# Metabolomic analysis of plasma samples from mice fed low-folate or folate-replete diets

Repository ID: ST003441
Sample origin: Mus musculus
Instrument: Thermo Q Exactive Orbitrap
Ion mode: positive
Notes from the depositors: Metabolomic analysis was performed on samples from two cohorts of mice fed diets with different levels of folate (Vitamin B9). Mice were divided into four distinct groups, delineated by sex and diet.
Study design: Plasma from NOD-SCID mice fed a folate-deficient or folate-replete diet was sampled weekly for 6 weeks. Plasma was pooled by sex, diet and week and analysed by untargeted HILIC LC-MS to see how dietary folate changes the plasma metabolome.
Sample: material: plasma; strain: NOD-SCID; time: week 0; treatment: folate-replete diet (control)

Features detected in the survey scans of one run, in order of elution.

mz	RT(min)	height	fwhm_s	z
710.966	8.90	4.1e5	12	-
658.030	8.90	3.5e5	14	-
187.070	8.92	7.5e5	13	-
750.487	8.92	6.8e5	8	-
829.278	8.92	6.3e5	9	-
318.129	8.92	6.2e5	13	-
117.076	8.92	5.7e5	15	-
970.253	8.92	3.6e5	14	-
125.000	8.94	8.1e5	10	-
284.106	8.96	6.1e5	8	-
221.018	8.96	4.6e5	8	-
968.472	8.96	4.5e5	13	-
361.087	8.96	4.3e5	15	-
784.657	8.96	4.3e5	12	-
72.055	8.98	7.6e5	7	-
259.107	8.98	6.5e5	10	-
389.179	8.98	5.8e5	7	-
156.082	8.98	5.4e5	21	-
87.079	8.98	5.2e5	9	-
115.050	8.98	4.8e5	6	-
194.118	8.98	4.8e5	210	-
750.297	9.00	7.9e5	12	-
853.558	9.00	6.4e5	9	-
114.055	9.00	4.9e5	14	-
132.105	9.00	2.8e5	8	-
781.811	9.02	9.4e5	10	-
780.550	9.02	3.5e5	35	-
458.167	9.03	7.8e5	13	-
710.876	9.03	7.6e5	9	-
744.488	9.03	7.6e5	29	-
251.111	9.05	3.3e5	6	-
186.106	9.09	6.5e5	10	-
213.094	9.09	5.3e5	69	-
406.079	9.09	4.9e5	10	-
252.078	9.11	8.3e5	12	-
641.067	9.11	6.7e5	34	-
383.217	9.11	4.2e5	523	-
487.090	9.11	4.2e5	8	-
435.057	9.11	3.9e5	9	-
657.362	9.11	3.6e5	10	3
